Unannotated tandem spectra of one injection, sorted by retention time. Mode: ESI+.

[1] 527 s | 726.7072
DOMINANT [> 50 %] at m/z 359.2193 369.3517 370.3552 723.7341 726.7068.
MAJOR [15–50 %] at m/z 357.2034 723.5383 723.6080.
MINOR [4–15 %] at m/z 59.0618 88.1118 358.2060 371.3565 618.6226 670.5605 685.4264 688.5781 690.6392 706.5856.

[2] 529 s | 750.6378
DOMINANT [> 50 %] at m/z 645.4414 750.6381.
MINOR [4–15 %] at m/z 369.3510 709.3610.

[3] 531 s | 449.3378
DOMINANT [> 50 %] at m/z 59.0626 369.3505 449.3370.
MINOR [4–15 %] at m/z 257.2296 259.2422 287.2716.

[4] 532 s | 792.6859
DOMINANT [> 50 %] at m/z 737.6175.
MAJOR [15–50 %] at m/z 727.5629 792.6745.
MINOR [4–15 %] at m/z 88.1126 184.0716 310.3098 385.2750 737.7501.

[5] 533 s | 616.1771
DOMINANT [> 50 %] at m/z 478.3904 616.1766.
MAJOR [15–50 %] at m/z 557.1642.
MINOR [4–15 %] at m/z 445.3709.

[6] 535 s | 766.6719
DOMINANT [> 50 %] at m/z 761.5874.
MINOR [4–15 %] at m/z 184.0732 766.6664.

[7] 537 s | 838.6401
DOMINANT [> 50 %] at m/z 760.5845.
MAJOR [15–50 %] at m/z 184.0724 697.6498.

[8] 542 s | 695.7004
DOMINANT [> 50 %] at m/z 580.5367 632.6332.
MAJOR [15–50 %] at m/z 264.2693 632.5652 650.6453.
MINOR [4–15 %] at m/z 282.2776 591.5683 614.6232 660.5989 695.6983.

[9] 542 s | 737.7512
DOMINANT [> 50 %] at m/z 580.5375 632.6317 737.7487.
MAJOR [15–50 %] at m/z 88.1126 264.2683 650.6428.
MINOR [4–15 %] at m/z 579.5301 614.6208 632.5678 660.5952 695.5344 695.6369 702.5801.
TRACE [≤ 4 %] at m/z 59.0632 282.2760 695.4802 695.5749.

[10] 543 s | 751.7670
DOMINANT [> 50 %] at m/z 710.3846 711.3788 737.7474.
MAJOR [15–50 %] at m/z 632.6367 737.6157 751.7609.
MINOR [4–15 %] at m/z 88.1133 102.1277 264.2715 580.5407 650.6384 660.5950 694.3472 709.3754 720.5214 737.5819.

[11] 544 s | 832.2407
DOMINANT [> 50 %] at m/z 832.2407.
MAJOR [15–50 %] at m/z 355.0702 709.3788.
MINOR [4–15 %] at m/z 184.0730 299.0622 503.1077 649.5147 750.5608 773.5108.
TRACE [≤ 4 %] at m/z 239.0946 285.0088 359.0287 373.0802 415.0369 429.0897 577.1232 750.4086 769.4321.

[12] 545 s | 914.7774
DOMINANT [> 50 %] at m/z 846.6898 879.7427 914.7675.
MAJOR [15–50 %] at m/z 599.5029.
MINOR [4–15 %] at m/z 184.0726 597.4864 601.5182 617.5143 759.5729 788.6141 832.5825 897.7491.

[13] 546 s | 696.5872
DOMINANT [> 50 %] at m/z 369.3519 649.4663 657.5790.
MAJOR [15–50 %] at m/z 647.4564 678.6736 696.5944.
MINOR [4–15 %] at m/z 293.2124 311.2224 581.5386.

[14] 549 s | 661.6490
DOMINANT [> 50 %] at m/z 626.6132.
MINOR [4–15 %] at m/z 346.3370 360.3533 661.6488.

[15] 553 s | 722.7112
DOMINANT [> 50 %] at m/z 686.6417 722.7114.
MAJOR [15–50 %] at m/z 369.3518.
MINOR [4–15 %] at m/z 59.0620 367.3331 581.5405 607.5654 705.5077.

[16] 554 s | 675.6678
DOMINANT [> 50 %] at m/z 360.3522 640.6274.
MAJOR [15–50 %] at m/z 675.6658.

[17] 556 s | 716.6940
DOMINANT [> 50 %] at m/z 711.5659 716.6902.
MAJOR [15–50 %] at m/z 59.0623 703.6954.
MINOR [4–15 %] at m/z 343.2244 640.6242.

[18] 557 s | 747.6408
DOMINANT [> 50 %] at m/z 711.5696 734.5696.
MAJOR [15–50 %] at m/z 184.0722 369.3482 716.6882 734.6410 747.6416.
MINOR [4–15 %] at m/z 59.0624 88.1121 640.6211 703.6881 703.7170 734.7000.

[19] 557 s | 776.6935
DOMINANT [> 50 %] at m/z 734.5691 747.6324.
MAJOR [15–50 %] at m/z 184.0722 640.6271 703.7012 711.5644 716.6804 734.6363 747.6716 776.6917.
MINOR [4–15 %] at m/z 88.1121 369.3444 675.6691 687.6274 716.7054 747.5452 747.5806 747.7122.

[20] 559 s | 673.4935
DOMINANT [> 50 %] at m/z 638.6137.
MAJOR [15–50 %] at m/z 358.3394 369.3517 671.5758.
MINOR [4–15 %] at m/z 370.3561 371.3596 639.6210 640.6305.

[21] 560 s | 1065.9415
DOMINANT [> 50 %] at m/z 391.2847 640.6282.
MAJOR [15–50 %] at m/z 675.6660 696.5939 1065.9417.
MINOR [4–15 %] at m/z 149.0234 279.1587 369.3521.

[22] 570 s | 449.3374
DOMINANT [> 50 %] at m/z 413.2663.
MAJOR [15–50 %] at m/z 59.0623.
MINOR [4–15 %] at m/z 301.1417 391.2812 449.3401.

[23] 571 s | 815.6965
DOMINANT [> 50 %] at m/z 810.6010 815.6964.
MAJOR [15–50 %] at m/z 184.0731 782.5663.

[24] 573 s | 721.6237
DOMINANT [> 50 %] at m/z 709.5527 721.6230.
MINOR [4–15 %] at m/z 59.0626 341.2089 369.3543 580.5424 709.6309.

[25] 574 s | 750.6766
DOMINANT [> 50 %] at m/z 721.6225 750.6742.
MAJOR [15–50 %] at m/z 88.1130 709.5538 721.4783.
MINOR [4–15 %] at m/z 577.5148 580.5381.
TRACE [≤ 4 %] at m/z 479.4037 549.4895 563.5038 579.5284 721.5693.

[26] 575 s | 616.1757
DOMINANT [> 50 %] at m/z 616.1766.
MAJOR [15–50 %] at m/z 195.0180 279.0946 557.1643.
MINOR [4–15 %] at m/z 149.0228 195.0546 219.0583 237.0662.
TRACE [≤ 4 %] at m/z 102.1300 177.0241 177.0437 209.0787 213.0226 218.0421 279.1876 556.1545.

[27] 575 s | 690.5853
DOMINANT [> 50 %] at m/z 616.1771 690.5867.
MAJOR [15–50 %] at m/z 557.1635.
MINOR [4–15 %] at m/z 279.0896 369.3492 371.3546 673.5551 676.2280.

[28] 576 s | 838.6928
DOMINANT [> 50 %] at m/z 817.6118 838.6868.
MAJOR [15–50 %] at m/z 184.0734 817.7028.
MINOR [4–15 %] at m/z 573.4870 601.5200 773.5402 779.6172 791.5569 812.6109 821.6664.

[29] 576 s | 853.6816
DOMINANT [> 50 %] at m/z 838.6312 838.6890 853.6932.
MAJOR [15–50 %] at m/z 817.6187.
MINOR [4–15 %] at m/z 59.0622 184.0744 517.4203 551.4949 573.4866 761.4996 773.5388 779.5233 779.6127 791.5496 809.5625 812.6105 821.6700 838.4980.

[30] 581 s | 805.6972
DOMINANT [> 50 %] at m/z 790.6906.
MAJOR [15–50 %] at m/z 491.4109 493.4249 601.5178.
MINOR [4–15 %] at m/z 184.0725 414.2706 517.4246 519.4395 573.4885 575.5024 773.6635 805.6876.

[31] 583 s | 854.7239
DOMINANT [> 50 %] at m/z 840.7032 854.7165.
MAJOR [15–50 %] at m/z 519.4415 573.4855 599.5027 782.5651 808.5813.
MINOR [4–15 %] at m/z 543.4414 557.4572 559.4716 569.4586 575.5073 597.4878 601.5203 625.5141 823.6803 837.6879 840.6308.

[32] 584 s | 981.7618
DOMINANT [> 50 %] at m/z 963.7280 964.7282.
MAJOR [15–50 %] at m/z 291.2321 895.6769 895.7334 981.7686.
MINOR [4–15 %] at m/z 655.4908 656.4950.

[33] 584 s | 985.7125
DOMINANT [> 50 %] at m/z 964.7280 985.7073.
MAJOR [15–50 %] at m/z 895.6749 895.7369 963.7266 981.7639.
MINOR [4–15 %] at m/z 291.2308 292.2367 655.4907 656.4954 980.7339 980.7591 980.8278 981.8094 982.2808.

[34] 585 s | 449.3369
DOMINANT [> 50 %] at m/z 59.0629 449.3423.
MAJOR [15–50 %] at m/z 149.0217 177.0448 195.0178 195.0547 219.0558 279.0938.
MINOR [4–15 %] at m/z 177.0063 195.0736 201.0452 219.0978 237.0607 279.1087.
TRACE [≤ 4 %] at m/z 237.0249.

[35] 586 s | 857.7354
DOMINANT [> 50 %] at m/z 821.6638 845.6642 857.7263.
MINOR [4–15 %] at m/z 59.0620 758.5716 816.7058 845.7419.
TRACE [≤ 4 %] at m/z 184.0742.

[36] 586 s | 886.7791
DOMINANT [> 50 %] at m/z 866.7200.
MAJOR [15–50 %] at m/z 545.4561 575.5016 599.5018.
MINOR [4–15 %] at m/z 547.4716 569.4571 571.4732 601.5197 623.5026 849.6968 869.7216.

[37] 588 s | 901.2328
DOMINANT [> 50 %] at m/z 892.7379.
MAJOR [15–50 %] at m/z 571.4718.
MINOR [4–15 %] at m/z 573.4897 595.4758 597.4883 621.4828 623.5013 871.6744 875.7117 901.2347.

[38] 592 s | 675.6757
DOMINANT [> 50 %] at m/z 658.6435.
MAJOR [15–50 %] at m/z 338.3405 616.1781 640.6234.
MINOR [4–15 %] at m/z 321.3159 360.3536 675.6742.

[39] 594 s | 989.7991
DOMINANT [> 50 %] at m/z 968.7693.
MAJOR [15–50 %] at m/z 623.5018 647.5039.
MINOR [4–15 %] at m/z 88.1125 337.2734 621.4958 649.5203 671.5027 951.7407.

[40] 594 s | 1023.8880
DOMINANT [> 50 %] at m/z 1023.8810.
MAJOR [15–50 %] at m/z 184.0728 997.7244 997.8038.
MINOR [4–15 %] at m/z 992.7747 1005.8874.
TRACE [≤ 4 %] at m/z 998.3302.

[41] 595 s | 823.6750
DOMINANT [> 50 %] at m/z 823.6785.
MAJOR [15–50 %] at m/z 547.4711.
MINOR [4–15 %] at m/z 519.4385 521.4547 573.4854 601.5177 818.7228.
TRACE [≤ 4 %] at m/z 545.4556 575.5017.

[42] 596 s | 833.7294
DOMINANT [> 50 %] at m/z 823.6788 830.7197.
MAJOR [15–50 %] at m/z 833.7307.
MINOR [4–15 %] at m/z 59.0619 184.0730 533.4547 535.4807 547.4731 557.4530 559.4684 575.5085 601.5177 818.7194 830.5621.

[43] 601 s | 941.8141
DOMINANT [> 50 %] at m/z 928.7343.
MAJOR [15–50 %] at m/z 88.1130 928.8234.
MINOR [4–15 %] at m/z 577.5175 578.5233 599.5048 911.7260.

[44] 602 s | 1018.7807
DOMINANT [> 50 %] at m/z 1014.8394.
MAJOR [15–50 %] at m/z 965.6965 1018.7879.
MINOR [4–15 %] at m/z 965.8286.

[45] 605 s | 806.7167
DOMINANT [> 50 %] at m/z 806.7207.
MAJOR [15–50 %] at m/z 184.0733 535.4755.
MINOR [4–15 %] at m/z 507.4391 509.4559 521.4570 533.4581 547.4720 549.4872 551.5063 561.4895.
TRACE [≤ 4 %] at m/z 221.1867 299.2572 311.2547 563.5025 575.4980 577.5177 589.5258.

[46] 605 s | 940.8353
DOMINANT [> 50 %] at m/z 925.7267 940.8259.
MINOR [4–15 %] at m/z 88.1134 926.7258.

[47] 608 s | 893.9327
DOMINANT [> 50 %] at m/z 561.4883 858.7507.
MAJOR [15–50 %] at m/z 573.4874 587.5032 599.5055 841.7251.
MINOR [4–15 %] at m/z 549.4878 559.4745 575.5013 585.4875 601.5184 603.5347 859.7624.

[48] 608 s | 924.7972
DOMINANT [> 50 %] at m/z 924.7964.
MAJOR [15–50 %] at m/z 901.7269.
MINOR [4–15 %] at m/z 626.5242 627.5267 907.7660.
TRACE [≤ 4 %] at m/z 600.5071 601.5121.

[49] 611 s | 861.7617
DOMINANT [> 50 %] at m/z 549.4879 573.4877 575.5035 861.7657.
MAJOR [15–50 %] at m/z 547.4724 601.5193.
MINOR [4–15 %] at m/z 59.0626 576.5081.

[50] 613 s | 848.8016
DOMINANT [> 50 %] at m/z 550.4921 551.4953 574.4925 575.4973 576.5074 577.5106.
MAJOR [15–50 %] at m/z 548.4763 549.4833 573.4877 603.5256 831.7349.
MINOR [4–15 %] at m/z 547.4713 602.5221 825.6923.

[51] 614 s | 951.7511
DOMINANT [> 50 %] at m/z 601.5195 951.7461.
MAJOR [15–50 %] at m/z 623.5039 625.5193.
MINOR [4–15 %] at m/z 337.2747 339.2900 575.4999 599.5036 653.5403 905.7607 916.8468 922.7855 934.7866 934.8531.

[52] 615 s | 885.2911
DOMINANT [> 50 %] at m/z 885.2886.
MAJOR [15–50 %] at m/z 563.5027 564.5068 580.8275 581.8359 612.8824 867.8360 868.7433.
MINOR [4–15 %] at m/z 575.5026 576.5104 585.4853 586.4901 599.5042 611.5000 612.5099 613.8978 626.5243 866.8307.

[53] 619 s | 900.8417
DOMINANT [> 50 %] at m/z 600.5065 601.5117 602.5210 603.5241 883.7644.
MAJOR [15–50 %] at m/z 599.5034.
MINOR [4–15 %] at m/z 575.5016 576.5069 577.5097 604.5367 605.5400 626.5215 627.5273 629.5413 865.7548 897.9050.

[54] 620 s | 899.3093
DOMINANT [> 50 %] at m/z 599.5040 600.5079 601.5187 602.5223 882.7633.
MAJOR [15–50 %] at m/z 575.5051 576.5082 603.5361 604.5396 625.5202 626.5245 881.7611.
MINOR [4–15 %] at m/z 549.4887 577.5201 627.5364 628.5385 864.7526 896.9064.

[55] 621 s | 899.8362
DOMINANT [> 50 %] at m/z 600.5068 601.5190 602.5214 882.7620.
MAJOR [15–50 %] at m/z 575.5046 576.5082 599.5039 603.5359 604.5385 626.5239.
MINOR [4–15 %] at m/z 550.4920 577.5197 578.5228 625.5204 627.5366 628.5389 864.7537 896.9069.

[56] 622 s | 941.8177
DOMINANT [> 50 %] at m/z 939.8105 941.8188.
MINOR [4–15 %] at m/z 59.0628 922.7853.

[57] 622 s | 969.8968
DOMINANT [> 50 %] at m/z 88.1132 941.8181.
MAJOR [15–50 %] at m/z 939.8140 941.7606.
MINOR [4–15 %] at m/z 89.1159 577.5168 578.5219.

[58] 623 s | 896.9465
DOMINANT [> 50 %] at m/z 589.5187 886.7842.
MAJOR [15–50 %] at m/z 587.5024 599.5041 601.5187 869.7598.
MINOR [4–15 %] at m/z 551.5032 563.5055 575.5036 603.5365 612.6058 613.5169 868.8409 879.7419 887.7830.

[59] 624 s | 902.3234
DOMINANT [> 50 %] at m/z 578.5210 579.5264 580.5276 597.8630 886.7830 896.7678 902.3235.
MAJOR [15–50 %] at m/z 575.5049 577.5153 581.5320 589.5193 599.5024 601.5164 602.5171 613.8895 627.5259 628.5277 885.7712.

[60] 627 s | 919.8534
DOMINANT [> 50 %] at m/z 614.8962 615.8992.
MAJOR [15–50 %] at m/z 577.5184 613.8922 919.8525.
MINOR [4–15 %] at m/z 88.1133 599.5038 625.5175.

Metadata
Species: Mus musculus
Sample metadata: treatment: maternal control diet plus BPA; material: plasma; time: 10 months
Data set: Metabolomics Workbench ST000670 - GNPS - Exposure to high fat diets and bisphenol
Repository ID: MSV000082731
